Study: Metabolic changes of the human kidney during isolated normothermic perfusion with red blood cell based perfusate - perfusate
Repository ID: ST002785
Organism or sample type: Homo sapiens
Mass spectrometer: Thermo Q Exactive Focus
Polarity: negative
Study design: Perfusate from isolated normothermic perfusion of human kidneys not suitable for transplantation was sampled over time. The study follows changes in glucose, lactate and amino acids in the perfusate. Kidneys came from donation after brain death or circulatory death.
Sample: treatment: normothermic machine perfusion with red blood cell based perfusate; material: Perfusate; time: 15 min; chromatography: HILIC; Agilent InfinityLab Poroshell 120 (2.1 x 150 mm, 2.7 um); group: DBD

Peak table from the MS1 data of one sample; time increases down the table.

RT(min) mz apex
12.14 131.071 4.6e4
12.14 288.082 3.8e4
12.15 281.248 4.4e4
12.15 113.024 3.5e4
12.15 778.756 1.2e5
12.15 276.972 7.8e4
12.15 182.093 7.3e4
12.15 157.043 7.1e4
12.15 501.000 6.3e4
12.15 444.795 6.3e4
12.15 671.799 4.5e4
12.15 111.020 4.5e4
12.16 452.936 5.1e4
12.16 370.865 4.5e4
12.16 159.939 4.0e4
12.16 119.061 3.2e4
12.16 621.929 7.9e4
12.16 199.170 6.0e4
12.16 344.818 5.2e4
12.16 816.711 4.5e4
12.16 248.973 4.5e4
12.17 214.916 2.0e5
12.17 117.004 1.3e5
12.17 273.937 1.1e5
12.17 217.002 9.3e4
12.17 604.794 6.4e4
12.17 406.876 4.2e4
12.17 287.082 2.1e5
12.17 675.960 7.5e4
12.17 797.888 6.4e4
12.17 294.893 3.6e4
12.18 174.908 1.2e5
12.18 481.987 7.8e4
12.18 446.073 7.2e4
12.18 583.818 6.0e4
12.18 264.960 5.6e4
12.18 445.793 4.2e4
12.18 351.099 4.1e4
12.18 228.004 3.4e4
12.18 265.147 3.3e4
